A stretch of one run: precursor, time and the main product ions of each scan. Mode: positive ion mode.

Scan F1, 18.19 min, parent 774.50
m/z 753.436: 100
m/z 754.446: 39
m/z 758.223: 35
m/z 755.443: 26
m/z 759.240: 23
m/z 772.456: 18
m/z 760.242: 17
m/z 560.317: 13
m/z 429.101: 12
m/z 769.465: 12
m/z 759.526: 11
m/z 766.298: 11
m/z 771.504: 11
m/z 761.410: 11

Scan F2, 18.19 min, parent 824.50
m/z 817.471: 100
m/z 821.558: 36
m/z 818.474: 33
m/z 812.514: 29
m/z 824.504: 26
m/z 804.568: 25
m/z 518.301: 25
m/z 820.567: 24
m/z 801.421: 23
m/z 819.489: 20
m/z 814.560: 19
m/z 502.317: 18
m/z 560.319: 17
m/z 822.453: 16

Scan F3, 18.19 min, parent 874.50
m/z 861.493: 100
m/z 862.504: 47
m/z 863.492: 25
m/z 518.294: 10
m/z 560.306: 9
m/z 854.471: 7
m/z 864.510: 6
m/z 870.496: 6
m/z 858.482: 6
m/z 519.308: 5
m/z 520.311: 5
m/z 868.570: 4
m/z 865.544: 4
m/z 864.600: 4

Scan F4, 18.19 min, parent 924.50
m/z 905.524: 100
m/z 906.519: 55
m/z 907.522: 30
m/z 922.014: 16
m/z 560.315: 14
m/z 518.304: 14
m/z 906.265: 11
m/z 908.512: 11
m/z 921.513: 10
m/z 913.497: 9
m/z 520.314: 9
m/z 561.322: 9
m/z 911.583: 8
m/z 750.340: 8

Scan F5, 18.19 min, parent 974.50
m/z 518.303: 100
m/z 560.313: 89
m/z 972.658: 73
m/z 544.336: 63
m/z 520.311: 55
m/z 967.549: 53
m/z 964.078: 50
m/z 950.536: 49
m/z 962.127: 42
m/z 547.234: 37
m/z 951.595: 36
m/z 955.480: 35
m/z 961.482: 32
m/z 956.460: 29

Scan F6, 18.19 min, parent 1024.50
m/z 560.309: 100
m/z 518.296: 62
m/z 1013.531: 58
m/z 520.311: 49
m/z 1004.720: 45
m/z 1018.593: 44
m/z 1015.534: 42
m/z 1008.611: 38
m/z 561.302: 36
m/z 1019.586: 36
m/z 1010.458: 36
m/z 544.336: 29
m/z 660.437: 29
m/z 502.331: 28

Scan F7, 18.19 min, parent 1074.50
m/z 560.314: 100
m/z 518.298: 96
m/z 1057.633: 66
m/z 520.307: 66
m/z 1067.827: 58
m/z 1057.544: 52
m/z 1064.495: 44
m/z 1061.602: 41
m/z 1040.896: 41
m/z 1063.542: 38
m/z 1060.636: 38
m/z 561.321: 38
m/z 988.092: 37
m/z 519.307: 34

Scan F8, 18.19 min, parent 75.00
m/z 59.048: 100
m/z 69.045: 13
m/z 53.001: 13
m/z 60.048: 11
m/z 70.063: 11
m/z 61.028: 8
m/z 58.065: 6
m/z 65.038: 4
m/z 53.037: 4
m/z 60.080: 3
m/z 72.043: 3
m/z 55.054: 3
m/z 51.022: 3
m/z 56.047: 3

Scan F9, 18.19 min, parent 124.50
m/z 118.085: 100
m/z 58.064: 75
m/z 59.049: 41
m/z 65.037: 31
m/z 73.065: 26
m/z 121.029: 24
m/z 72.079: 19
m/z 122.096: 17
m/z 55.053: 15
m/z 59.072: 14
m/z 91.054: 12
m/z 108.080: 10
m/z 119.084: 10
m/z 79.053: 9

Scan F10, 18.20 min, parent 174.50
m/z 158.156: 100
m/z 149.024: 55
m/z 135.105: 27
m/z 135.045: 24
m/z 158.098: 22
m/z 163.037: 22
m/z 163.127: 22
m/z 73.065: 20
m/z 105.071: 20
m/z 157.096: 17
m/z 149.113: 16
m/z 107.051: 16
m/z 133.067: 16
m/z 165.075: 15

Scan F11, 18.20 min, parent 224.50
m/z 205.159: 100
m/z 149.025: 75
m/z 220.183: 32
m/z 57.070: 26
m/z 159.068: 25
m/z 91.055: 23
m/z 93.071: 23
m/z 95.086: 21
m/z 165.055: 21
m/z 219.182: 20
m/z 145.101: 19
m/z 203.142: 19
m/z 79.056: 18
m/z 217.111: 18

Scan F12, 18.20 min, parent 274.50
m/z 149.025: 100
m/z 150.028: 13
m/z 191.086: 10
m/z 256.301: 8
m/z 205.087: 6
m/z 270.316: 6
m/z 57.070: 4
m/z 253.218: 4
m/z 121.028: 3
m/z 251.199: 3
m/z 81.069: 3
m/z 133.100: 3
m/z 204.143: 3
m/z 95.085: 2

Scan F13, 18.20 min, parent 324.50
m/z 147.079: 100
m/z 304.298: 93
m/z 279.195: 74
m/z 316.283: 55
m/z 279.232: 37
m/z 305.302: 30
m/z 309.196: 28
m/z 311.219: 27
m/z 307.237: 27
m/z 282.280: 22
m/z 301.142: 22
m/z 251.201: 22
m/z 281.239: 21
m/z 133.095: 21

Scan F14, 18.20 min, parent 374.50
m/z 149.024: 100
m/z 355.074: 35
m/z 354.243: 35
m/z 147.078: 30
m/z 321.244: 30
m/z 219.100: 28
m/z 303.231: 27
m/z 335.277: 27
m/z 367.232: 26
m/z 363.145: 24
m/z 361.237: 23
m/z 345.257: 22
m/z 351.252: 21
m/z 369.162: 20

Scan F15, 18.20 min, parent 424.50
m/z 279.232: 100
m/z 410.297: 31
m/z 407.274: 25
m/z 185.118: 25
m/z 280.234: 23
m/z 413.293: 19
m/z 395.291: 19
m/z 407.329: 19
m/z 391.293: 17
m/z 390.272: 16
m/z 409.289: 16
m/z 411.320: 16
m/z 404.263: 12
m/z 419.313: 12

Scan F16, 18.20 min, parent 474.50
m/z 184.075: 100
m/z 104.108: 91
m/z 429.338: 63
m/z 447.348: 61
m/z 467.280: 57
m/z 181.028: 52
m/z 451.340: 51
m/z 279.234: 49
m/z 445.123: 46
m/z 341.021: 44
m/z 125.001: 43
m/z 240.105: 42
m/z 437.327: 40
m/z 465.355: 37

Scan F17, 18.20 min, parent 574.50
m/z 560.311: 100
m/z 512.416: 98
m/z 572.435: 63
m/z 489.318: 51
m/z 495.388: 39
m/z 561.314: 39
m/z 513.420: 28
m/z 556.415: 27
m/z 562.311: 25
m/z 563.205: 22
m/z 555.331: 22
m/z 555.408: 22
m/z 227.201: 20
m/z 501.235: 16

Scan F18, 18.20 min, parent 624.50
m/z 616.467: 100
m/z 610.187: 93
m/z 621.366: 88
m/z 533.349: 74
m/z 355.070: 71
m/z 607.233: 68
m/z 556.447: 63
m/z 611.186: 53
m/z 612.184: 46
m/z 616.186: 43
m/z 227.203: 37
m/z 609.258: 30
m/z 600.431: 28
m/z 356.073: 27

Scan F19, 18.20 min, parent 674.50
m/z 665.389: 100
m/z 651.258: 58
m/z 666.393: 39
m/z 660.491: 38
m/z 652.264: 24
m/z 671.455: 24
m/z 577.370: 23
m/z 429.092: 21
m/z 227.201: 17
m/z 661.492: 16
m/z 667.393: 16
m/z 663.417: 15
m/z 672.467: 13
m/z 653.267: 12

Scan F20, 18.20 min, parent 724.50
m/z 709.415: 100
m/z 710.422: 39
m/z 715.480: 33
m/z 704.515: 21
m/z 711.414: 20
m/z 712.410: 11
m/z 705.521: 11
m/z 708.422: 10
m/z 722.426: 9
m/z 713.443: 9
m/z 227.201: 9
m/z 707.371: 8
m/z 705.112: 7
m/z 560.313: 7

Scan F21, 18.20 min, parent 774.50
m/z 753.433: 100
m/z 754.445: 58
m/z 759.220: 25
m/z 758.217: 20
m/z 762.445: 16
m/z 752.489: 15
m/z 760.222: 14
m/z 755.442: 13
m/z 760.405: 13
m/z 751.440: 13
m/z 772.479: 12
m/z 757.363: 12
m/z 761.217: 12
m/z 762.199: 11

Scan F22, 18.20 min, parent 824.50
m/z 817.462: 100
m/z 818.471: 45
m/z 819.485: 23
m/z 813.495: 16
m/z 820.546: 15
m/z 811.513: 14
m/z 821.577: 13
m/z 801.434: 11
m/z 560.316: 11
m/z 804.554: 10
m/z 518.305: 10
m/z 803.527: 8
m/z 805.580: 8
m/z 822.400: 8

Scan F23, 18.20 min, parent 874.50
m/z 861.499: 100
m/z 862.499: 62
m/z 863.519: 20
m/z 864.477: 14
m/z 518.302: 11
m/z 872.547: 11
m/z 520.310: 10
m/z 863.462: 10
m/z 864.546: 9
m/z 865.478: 9
m/z 851.399: 8
m/z 502.323: 7
m/z 560.315: 7
m/z 865.594: 7

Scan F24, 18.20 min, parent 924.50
m/z 905.524: 100
m/z 906.531: 67
m/z 907.561: 21
m/z 922.004: 16
m/z 560.315: 14
m/z 518.300: 14
m/z 916.560: 11
m/z 921.463: 10
m/z 907.514: 10
m/z 915.522: 9
m/z 694.383: 8
m/z 907.256: 8
m/z 908.510: 7
m/z 908.329: 7

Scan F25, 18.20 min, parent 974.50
m/z 972.648: 100
m/z 951.556: 88
m/z 950.538: 74
m/z 955.581: 69
m/z 518.305: 68
m/z 828.246: 59
m/z 520.309: 59
m/z 962.148: 53
m/z 961.544: 43
m/z 963.480: 42
m/z 965.625: 36
m/z 971.453: 32
m/z 957.322: 32
m/z 967.618: 32

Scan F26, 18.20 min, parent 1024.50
m/z 560.311: 100
m/z 1019.587: 85
m/z 1021.588: 85
m/z 1002.684: 85
m/z 1016.541: 79
m/z 520.312: 75
m/z 1014.411: 65
m/z 1014.600: 65
m/z 518.291: 61
m/z 974.119: 61
m/z 1011.519: 59
m/z 1008.557: 58
m/z 944.185: 57
m/z 1012.146: 52

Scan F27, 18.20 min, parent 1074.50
m/z 518.294: 100
m/z 560.298: 81
m/z 1062.613: 69
m/z 1061.643: 66
m/z 1064.547: 62
m/z 1058.896: 62
m/z 1057.913: 62
m/z 1053.474: 62
m/z 1068.578: 59
m/z 1065.604: 56
m/z 1067.651: 56
m/z 1066.802: 56
m/z 960.131: 53
m/z 1051.473: 52

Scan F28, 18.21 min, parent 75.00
m/z 59.049: 100
m/z 69.042: 20
m/z 70.063: 10
m/z 53.000: 10
m/z 72.082: 8
m/z 60.047: 7
m/z 58.028: 7
m/z 61.029: 6
m/z 53.039: 5
m/z 60.079: 5
m/z 55.051: 5
m/z 58.066: 4
m/z 65.038: 4
m/z 73.065: 3

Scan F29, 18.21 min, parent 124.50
m/z 118.085: 100
m/z 58.065: 44
m/z 59.049: 27
m/z 73.064: 26
m/z 119.086: 21
m/z 65.040: 20
m/z 121.028: 18
m/z 108.079: 17
m/z 93.058: 16
m/z 59.071: 15
m/z 122.096: 13
m/z 91.055: 13
m/z 107.077: 12
m/z 72.080: 12

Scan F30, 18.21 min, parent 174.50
m/z 158.156: 100
m/z 149.025: 45
m/z 135.046: 33
m/z 73.065: 32
m/z 105.071: 27
m/z 162.110: 26
m/z 59.050: 25
m/z 117.060: 24
m/z 107.050: 23
m/z 91.054: 22
m/z 135.101: 21
m/z 102.092: 21
m/z 121.031: 20
m/z 150.027: 19

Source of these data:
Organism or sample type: Homo sapiens
MS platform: TripleTOF 5600+
Study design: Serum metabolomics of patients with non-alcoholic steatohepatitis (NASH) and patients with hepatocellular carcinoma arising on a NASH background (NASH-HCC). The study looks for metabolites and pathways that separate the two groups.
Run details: clinical group: NASH with hepatocellular carcinoma; material: serum; method: SWATH positive mode
Project: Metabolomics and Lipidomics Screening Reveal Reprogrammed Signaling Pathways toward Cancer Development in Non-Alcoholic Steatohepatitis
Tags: NASH, HCC, Cancer, Metabolomics
